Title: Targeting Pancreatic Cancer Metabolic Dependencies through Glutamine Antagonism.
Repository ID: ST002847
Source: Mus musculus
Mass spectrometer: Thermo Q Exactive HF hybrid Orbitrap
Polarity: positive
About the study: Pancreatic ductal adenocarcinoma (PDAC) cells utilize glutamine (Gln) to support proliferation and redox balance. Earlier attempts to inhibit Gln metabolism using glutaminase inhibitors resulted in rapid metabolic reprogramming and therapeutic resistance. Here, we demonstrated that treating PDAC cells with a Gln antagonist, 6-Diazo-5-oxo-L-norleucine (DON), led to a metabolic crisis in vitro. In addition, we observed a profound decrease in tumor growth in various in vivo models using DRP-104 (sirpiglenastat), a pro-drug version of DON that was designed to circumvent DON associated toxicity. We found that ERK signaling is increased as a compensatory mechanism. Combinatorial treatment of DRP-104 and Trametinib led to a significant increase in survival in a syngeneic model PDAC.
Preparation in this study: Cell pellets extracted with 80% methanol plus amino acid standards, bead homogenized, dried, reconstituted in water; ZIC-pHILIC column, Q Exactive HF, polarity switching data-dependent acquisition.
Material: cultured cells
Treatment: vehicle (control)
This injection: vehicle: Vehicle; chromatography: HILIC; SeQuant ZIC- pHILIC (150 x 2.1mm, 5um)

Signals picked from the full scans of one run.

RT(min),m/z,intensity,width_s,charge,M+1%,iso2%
3.88,332.330,3.9e4,42,-,-,-
3.88,136.021,3.5e4,16,-,-,-
3.90,78.009,1.2e5,10,-,-,-
3.90,78.032,1.1e5,18,-,-,-
3.90,78.021,1.1e5,20,-,-,-
3.90,270.315,1.0e5,168,-,-,-
3.90,121.884,7.3e4,9,-,-,-
3.90,265.979,6.8e4,46,-,-,-
3.90,140.011,3.9e4,59,-,-,-
3.92,121.930,1.1e5,16,-,-,-
3.92,630.617,6.4e4,61,-,-,-
3.92,647.615,4.6e4,36,-,-,-
3.92,110.060,4.0e4,19,-,-,-
3.95,121.886,1.2e5,5,-,-,-
3.95,302.305,9.9e4,42,-,-,-
3.97,151.032,3.8e4,20,-,-,-
3.99,121.909,1.1e5,12,-,-,-
3.99,121.930,8.9e4,12,-,-,-
4.01,581.549,6.5e4,61,1,44,-
4.01,640.586,4.5e4,59,-,-,-
4.01,207.004,4.1e4,29,-,-,-
4.03,121.908,1.4e5,14,-,-,-
4.03,298.096,9.6e4,30,-,-,-
4.03,144.065,8.9e4,30,-,-,-
4.03,206.139,6.8e4,27,-,-,-
4.03,143.081,4.7e4,85,-,-,-
4.05,192.069,1.0e5,27,-,-,-
4.05,181.108,8.4e4,24,-,-,-
4.05,243.149,3.6e4,67,-,-,-
4.08,355.062,1.3e5,24,1,21,-
4.08,86.061,1.2e5,20,-,-,-
4.08,870.691,3.5e4,30,-,-,-
4.10,183.004,7.8e4,44,-,-,-
4.13,78.044,6.0e4,11,-,-,-
4.13,178.033,5.3e4,20,-,-,-
4.13,179.041,3.9e4,15,-,-,-
4.13,134.081,3.8e4,23,-,-,-
4.13,181.048,3.6e4,16,-,-,-
4.15,130.032,4.9e4,18,-,-,-
4.17,121.910,1.2e5,8,-,-,-
4.17,78.010,1.1e5,6,-,-,-
4.19,212.149,7.8e4,6,-,-,-
4.19,279.090,7.1e4,29,-,-,-
4.19,133.036,5.8e4,25,-,-,-
4.21,78.032,1.1e5,8,-,-,-
4.23,78.020,1.1e5,5,-,-,-
4.23,77.998,6.4e4,22,-,-,-
4.25,78.009,1.6e5,6,-,-,-
4.25,78.031,1.5e5,14,-,-,-
4.25,787.665,1.4e5,167,-,-,-
4.25,78.025,7.9e4,28,-,-,-
4.28,121.931,2.1e5,7,-,-,-
4.28,211.119,1.2e5,28,-,-,-
4.28,212.151,9.0e4,13,-,-,-
4.28,78.044,8.4e4,11,-,-,-
4.28,89.071,6.9e4,17,-,-,-
4.28,99.056,6.7e4,240,-,-,-
4.28,111.055,5.9e4,34,-,-,-
4.28,124.087,5.5e4,14,-,-,-
4.28,121.864,5.4e4,7,-,-,-
4.28,487.462,4.3e4,11,-,-,-
4.28,326.206,4.1e4,16,-,-,-
4.28,257.164,3.9e4,73,-,-,-
4.31,828.681,6.0e4,7,-,-,-
4.31,802.627,4.3e4,15,-,-,-
4.33,121.884,2.2e5,11,-,-,-
4.33,78.019,8.6e4,9,-,-,-
4.33,121.940,7.3e4,25,-,-,-
4.33,121.877,5.8e4,6,-,-,-
4.33,121.900,4.8e4,7,-,-,-
4.33,820.618,3.6e4,22,-,-,-
4.35,123.005,2.3e5,10,-,-,-
4.35,78.021,1.6e5,10,-,-,-
4.35,123.473,1.3e5,13,-,-,-
4.35,749.622,1.2e5,38,-,-,-
4.35,487.627,8.4e4,8,-,-,-
4.35,788.668,8.3e4,136,-,-,-
4.35,78.012,7.2e4,8,-,-,-
4.35,121.891,6.7e4,21,-,-,-
4.35,78.026,6.3e4,25,-,-,-
4.35,704.557,4.9e4,29,-,-,-
4.35,93.764,4.8e4,24,-,-,-
4.35,487.806,3.9e4,10,-,-,-
4.38,121.928,2.1e5,6,-,-,-
4.38,123.378,1.6e5,19,-,-,-
4.38,78.043,1.2e5,14,-,-,-
4.38,77.998,1.1e5,12,-,-,-
4.38,105.045,9.2e4,20,-,-,-
4.38,78.023,7.0e4,19,-,-,-
4.38,487.455,6.7e4,13,-,-,-
4.38,121.939,6.6e4,10,-,-,-
4.38,78.024,6.0e4,26,-,-,-
4.38,121.841,5.6e4,24,-,-,-
4.38,121.853,4.3e4,10,-,-,-
4.38,77.985,3.9e4,20,-,-,-
4.38,77.992,3.8e4,22,-,-,-
4.40,815.697,1.6e5,147,-,-,-
4.40,121.863,1.4e5,19,-,-,-
4.40,78.038,8.6e4,13,-,-,-
4.40,125.107,8.6e4,41,-,-,-
